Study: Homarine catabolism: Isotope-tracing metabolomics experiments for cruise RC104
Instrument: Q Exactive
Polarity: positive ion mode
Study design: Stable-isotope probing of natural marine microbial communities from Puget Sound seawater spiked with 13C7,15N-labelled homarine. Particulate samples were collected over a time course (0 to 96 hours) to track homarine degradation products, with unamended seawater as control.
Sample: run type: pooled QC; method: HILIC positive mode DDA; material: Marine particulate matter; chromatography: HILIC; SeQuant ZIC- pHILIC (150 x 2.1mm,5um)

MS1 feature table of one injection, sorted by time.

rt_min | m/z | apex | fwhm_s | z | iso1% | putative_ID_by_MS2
1.27 | 568.296 | 3.0e5 | 21 | 1 | 27 |
1.37 | 432.238 | 6.3e4 | 28 | 1 | 28 |
1.42 | 392.191 | 1.4e5 | 30 | 1 | 18 | C17H30NO9+
1.42 | 450.233 | 1.0e5 | 31 | 1 | 21 |
1.47 | 514.286 | 1.2e5 | 30 | - | - | C22H44NO12+
1.47 | 275.200 | 7.6e4 | 20 | 1 | 18 |
1.49 | 273.185 | 1.3e5 | 20 | 1 | 18 | C18H25O2+
1.49 | 291.195 | 6.5e4 | 23 | - | - |
1.52 | 263.164 | 1.3e5 | 21 | 1 | 18 | C16H23O3+
1.52 | 352.248 | 1.2e5 | 23 | 1 | 21 | C20H34NO4+
1.52 | 380.279 | 1.0e5 | 22 | 1 | 28 | C22H38NO4+
1.54 | 320.170 | 7.5e5 | 28 | 1 | 14 | C14H26NO7+
1.57 | 315.195 | 9.8e4 | 24 | 1 | 24 |
1.57 | 299.200 | 8.9e4 | 30 | - | - | C20H27O2+
1.59 | 247.169 | 9.1e4 | 18 | 1 | 20 |
1.59 | 289.180 | 8.8e4 | 23 | - | - |
1.59 | 317.211 | 6.9e4 | 34 | - | - |
1.62 | 217.107 | 1.3e6 | 22 | 1 | 10 | C10H17O5+
1.62 | 468.244 | 6.4e5 | 18 | 1 | 20 | C20H38NO11+
1.62 | 234.133 | 4.8e5 | 20 | 1 | 10 |
1.62 | 249.133 | 3.6e5 | 19 | 1 | 13 | C11H21O6+
1.62 | 173.081 | 3.2e5 | 22 | 1 | 8 |
1.62 | 496.275 | 1.6e5 | 16 | 1 | 26 |
1.62 | 287.149 | 1.4e5 | 20 | 1 | 16 | C14H23O6+
1.62 | 350.217 | 1.3e5 | 20 | 1 | 14 |
1.62 | 322.186 | 1.3e5 | 22 | 1 | 16 |
1.62 | 262.165 | 1.1e5 | 23 | 1 | 17 |
1.62 | 326.232 | 1.0e5 | 20 | 1 | 19 | C18H32NO4+
1.62 | 155.070 | 8.0e4 | 22 | - | - |
1.62 | 111.044 | 5.9e4 | 25 | - | - |
1.64 | 266.160 | 6.7e5 | 19 | 1 | 11 | C11H24NO6+
1.64 | 99.044 | 3.2e5 | 25 | 1 | 5 |
1.64 | 340.196 | 1.2e5 | 19 | 1 | 18 |
1.64 | 368.228 | 6.7e4 | 17 | 1 | 20 |
1.64 | 309.227 | 6.6e4 | 26 | 1 | 16 | C15H33O6+
1.64 | 396.274 | 6.5e4 | 23 | 1 | 28 |
1.66 | 323.170 | 2.5e5 | 17 | 1 | 15 |
1.66 | 251.185 | 6.7e4 | 22 | - | - |
1.66 | 298.201 | 5.9e4 | 17 | - | - |
1.68 | 261.133 | 5.8e4 | 17 | - | - |
1.71 | 270.191 | 7.8e4 | 19 | - | - | C11H24O6 [M+NH4]+
1.76 | 338.181 | 9.6e5 | 15 | 1 | 16 |
1.76 | 99.092 | 1.2e5 | 24 | - | - |
1.76 | 209.138 | 7.3e4 | 19 | - | - |
1.76 | 91.055 | 5.9e4 | 63 | - | - |
1.81 | 156.138 | 1.0e5 | 28 | - | - |
1.81 | 370.258 | 9.8e4 | 28 | 1 | 21 | C20H36NO5+
1.81 | 398.290 | 6.4e4 | 22 | 1 | 25 | C22H40NO5+
1.83 | 267.144 | 1.5e5 | 16 | 1 | 13 |
1.86 | 284.170 | 2.6e5 | 16 | 1 | 12 | C11H26NO7+
1.88 | 344.228 | 1.7e5 | 18 | 1 | 17 | C14H30O8 [M+NH4]+
1.91 | 215.175 | 1.5e5 | 19 | 1 | 12 |
1.93 | 300.201 | 2.4e5 | 18 | 1 | 12 | C12H26O7 [M+NH4]+
1.93 | 198.185 | 1.1e5 | 34 | 1 | 13 | C12H24NO+
1.93 | 245.186 | 8.5e4 | 21 | 1 | 15 |
1.93 | 283.175 | 8.0e4 | 16 | - | - |
1.96 | 244.191 | 3.2e5 | 15 | 1 | 15 | C13H26NO3+
1.96 | 226.180 | 2.5e5 | 15 | 1 | 13 | C13H24NO2+
1.96 | 289.248 | 1.0e5 | 16 | 1 | 17 |
1.98 | 172.133 | 1.1e5 | 34 | 1 | 10 |
2.03 | 239.149 | 3.3e5 | 17 | 1 | 10 |
2.03 | 256.175 | 2.0e5 | 19 | 1 | 10 |
2.06 | 100.076 | 5.5e5 | 29 | 1 | 5 |
2.10 | 117.102 | 2.1e5 | 20 | 1 | 6 |
2.13 | 453.343 | 1.3e5 | 25 | 1 | 26 |
2.13 | 302.196 | 1.1e5 | 14 | 1 | 14 |
2.13 | 566.427 | 6.9e4 | 28 | - | - |
2.15 | 195.123 | 8.9e6 | 16 | 1 | 9 |
2.15 | 212.149 | 2.0e6 | 16 | 1 | 8 |
2.15 | 133.086 | 2.7e5 | 16 | 1 | 5 |
2.15 | 177.112 | 1.7e5 | 15 | 1 | 8 |
2.15 | 240.180 | 1.7e5 | 16 | 1 | 11 |
2.15 | 130.086 | 1.4e5 | 22 | 1 | 8 | C6H12NO2+
2.15 | 89.060 | 1.3e5 | 22 | - | - |
2.15 | 216.159 | 1.1e5 | 12 | 1 | 13 |
2.17 | 230.175 | 5.9e4 | 13 | - | - |
2.20 | 97.076 | 3.3e5 | 24 | - | - |
2.22 | 340.259 | 2.4e5 | 20 | 1 | 19 |
2.22 | 300.165 | 6.9e4 | 13 | - | - | C11H26NO8+
2.27 | 352.196 | 8.7e4 | 12 | 1 | 19 |
2.30 | 114.092 | 3.0e6 | 22 | 1 | 7 | C6H12NO+
2.30 | 356.191 | 9.1e4 | 11 | 1 | 16 | C14H30NO9+
2.35 | 151.086 | 7.3e4 | 25 | - | - |
2.37 | 227.175 | 1.2e6 | 12 | 1 | 12 | C12H23N2O2+
2.37 | 202.180 | 1.1e6 | 14 | 1 | 11 | 4-Hydroxy-1-(2-hydroxyethyl)-2,2,6,6-tetramethylpiperidine, C11H23NO2 [M+H]+
2.37 | 292.175 | 1.2e5 | 6 | 1 | 17 |
2.37 | 198.149 | 1.1e5 | 5 | - | - | C11H20NO2+
2.37 | 316.212 | 1.0e5 | 8 | - | - |
2.37 | 229.107 | 8.8e4 | 6 | - | - |
2.37 | 344.243 | 8.4e4 | 9 | - | - |
2.37 | 129.102 | 8.4e4 | 18 | - | - |
2.37 | 217.154 | 6.1e4 | 8 | - | - |
2.39 | 151.096 | 1.2e6 | 6 | 1 | 6 |
2.39 | 168.123 | 8.9e5 | 6 | 1 | 6 |
2.39 | 370.170 | 2.9e5 | 5 | 1 | 14 |
2.39 | 284.196 | 1.7e5 | 11 | 1 | 15 |
2.39 | 312.165 | 1.6e5 | 5 | - | - |
2.39 | 245.138 | 8.7e4 | 3 | - | - |
2.39 | 229.154 | 8.4e4 | 5 | - | - |
2.39 | 204.123 | 8.0e4 | 6 | - | - |
2.39 | 358.207 | 8.0e4 | 8 | - | - |
2.39 | 410.202 | 7.8e4 | 6 | - | - |
2.39 | 188.128 | 7.6e4 | 6 | - | - |
2.39 | 244.154 | 7.1e4 | 6 | - | - |
2.39 | 287.233 | 6.9e4 | 6 | - | - |
2.39 | 426.196 | 6.9e4 | 5 | - | - |
2.39 | 95.086 | 6.7e4 | 9 | - | - |
2.39 | 295.165 | 6.4e4 | 6 | - | - |
2.39 | 382.170 | 6.2e4 | 5 | - | - |
2.41 | 217.107 | 7.8e6 | 5 | 1 | 11 |
2.41 | 252.144 | 4.8e6 | 5 | 1 | 11 | C10H22NO6+
2.41 | 280.175 | 4.2e6 | 5 | 1 | 12 | C12H26NO6+
2.41 | 173.081 | 3.0e6 | 5 | 1 | 8 |
2.41 | 235.117 | 2.8e6 | 5 | 1 | 11 |
2.41 | 284.170 | 1.2e6 | 6 | 1 | 11 | C11H26NO7+
2.41 | 257.099 | 7.5e5 | 5 | - | - |
2.41 | 239.139 | 5.5e5 | 6 | 1 | 11 | C12H19N2O3+
2.41 | 155.070 | 5.4e5 | 5 | 1 | 9 |
2.41 | 111.044 | 4.2e5 | 5 | - | - |
2.41 | 267.144 | 4.1e5 | 6 | 1 | 10 | C11H23O7+
2.41 | 203.139 | 2.0e5 | 5 | 1 | 10 |
2.41 | 231.170 | 1.6e5 | 6 | 1 | 13 |
2.41 | 211.144 | 1.6e5 | 6 | - | - |
2.41 | 485.333 | 1.5e5 | 5 | - | - |
2.41 | 298.149 | 1.3e5 | 5 | - | - |
2.41 | 249.133 | 1.3e5 | 5 | - | - | C11H21O6+
2.41 | 199.096 | 1.2e5 | 5 | - | - |
2.41 | 99.044 | 1.0e5 | 6 | - | - |
2.41 | 371.265 | 8.0e4 | 5 | - | - |
2.41 | 308.206 | 7.8e4 | 5 | - | - |
2.41 | 194.117 | 7.6e4 | 19 | - | - |
2.41 | 110.060 | 7.4e4 | 21 | - | - |
2.41 | 314.180 | 6.9e4 | 5 | - | - |
2.41 | 137.071 | 6.3e4 | 19 | - | - |
2.41 | 101.060 | 6.1e4 | 5 | - | - |
2.42 | 372.249 | 1.4e5 | 6 | 1 | 24 | C18H34N3O5+
2.42 | 206.139 | 9.0e4 | 9 | - | - | Dexpanthenol, C9H19NO4 [M+H]+
2.42 | 174.112 | 8.6e4 | 9 | - | - | C8H16NO3+
2.45 | 132.102 | 1.0e5 | 18 | - | - |
2.52 | 257.113 | 1.1e5 | 29 | - | - | C11H17N2O5+
2.55 | 165.068 | 6.0e4 | 34 | - | - |
2.62 | 128.954 | 8.6e4 | 170 | - | - |
2.77 | 96.045 | 3.8e5 | 30 | 1 | 5 |
2.77 | 260.113 | 1.2e5 | 31 | 1 | 13 | C11H18NO6+
2.89 | 123.055 | 2.0e5 | 31 | 1 | 7 |
3.02 | 97.040 | 1.1e5 | 31 | 1 | 4 |
3.34 | 87.056 | 7.7e4 | 22 | - | - |
3.54 | 124.041 | 9.8e4 | 33 | - | - |
3.73 | 150.112 | 6.2e5 | 44 | 1 | 6 |
3.76 | 136.062 | 1.2e5 | 35 | - | - |
3.81 | 252.109 | 3.5e5 | 34 | 1 | 12 | Deoxyadenosine, C10H13N5O3 [M+H]+
3.86 | 170.117 | 9.3e4 | 31 | 1 | 11 |
3.86 | 188.128 | 6.7e4 | 31 | - | - |
3.88 | 116.071 | 9.5e4 | 25 | 1 | 5 |
3.93 | 121.040 | 5.6e5 | 25 | 1 | 6 |
3.93 | 139.050 | 4.5e5 | 27 | 1 | 6 |
3.93 | 93.045 | 5.9e4 | 50 | - | - |
4.15 | 118.123 | 6.8e4 | 29 | 1 | 7 |
4.22 | 124.039 | 1.2e6 | 30 | 1 | 7 |
4.55 | 88.076 | 1.5e5 | 29 | - | - | C4H10NO+
4.62 | 209.103 | 2.2e5 | 28 | 1 | 10 | C9H13N4O2+
4.62 | 254.161 | 1.0e5 | 29 | 1 | 13 |
4.62 | 192.077 | 6.9e4 | 29 | 1 | 11 |
4.72 | 115.087 | 7.4e4 | 29 | - | - |
4.74 | 154.053 | 6.0e4 | 29 | - | - |
4.84 | 132.102 | 6.7e4 | 32 | - | - | C6H14NO2+
4.96 | 268.104 | 7.7e5 | 35 | 1 | 12 |
4.98 | 137.059 | 2.6e5 | 9 | - | - |
4.98 | 141.113 | 8.9e4 | 29 | 1 | 7 |
5.16 | 136.062 | 7.2e6 | 31 | 1 | 8 | C5H6N5+
5.20 | 137.059 | 4.8e5 | 20 | - | - |
5.20 | 139.065 | 7.6e4 | 28 | 1 | 18 |
5.30 | 182.081 | 1.6e5 | 34 | 1 | 9 | C9H12NO3+
5.40 | 124.041 | 8.6e4 | 70 | - | - | C6H6NO2+
5.47 | 107.967 | 9.9e4 | 64 | - | - |
5.52 | 114.066 | 1.5e5 | 23 | 1 | 5 |
5.81 | 95.061 | 9.7e4 | 260 | 1 | 6 |
5.82 | 124.041 | 6.2e4 | 17 | - | - |
5.84 | 154.053 | 2.4e5 | 24 | - | - |
5.91 | 100.076 | 1.1e5 | 14 | - | - |
5.98 | 64.016 | 6.3e4 | 27 | - | - |
6.08 | 174.022 | 2.0e5 | 24 | 1 | 8 | C6H8NO3S+
6.08 | 124.041 | 7.7e4 | 21 | - | - |
6.08 | 137.636 | 6.4e4 | 15 | - | - |
6.11 | 100.076 | 1.1e5 | 5 | - | - |
6.11 | 64.016 | 8.6e4 | 26 | - | - |
6.13 | 138.055 | 4.0e7 | 27 | 1 | 8 |
6.13 | 145.078 | 4.8e6 | 27 | - | - |
6.13 | 144.069 | 2.0e6 | 27 | - | - |
6.13 | 144.075 | 1.3e6 | 26 | - | - |
6.13 | 143.065 | 6.5e5 | 27 | - | - |
6.13 | 94.066 | 3.2e5 | 26 | 1 | 7 |
6.13 | 142.062 | 2.3e5 | 24 | - | - |
6.13 | 139.052 | 2.3e5 | 27 | 1 | 18 |
6.13 | 196.108 | 2.2e5 | 24 | 1 | 14 |
6.13 | 204.128 | 2.2e5 | 21 | - | - |
6.13 | 143.072 | 2.0e5 | 24 | - | - |
6.13 | 138.475 | 6.3e4 | 8 | - | - |
6.13 | 119.061 | 5.9e4 | 26 | - | - |
6.15 | 146.075 | 3.3e7 | 26 | 1 | 0 |
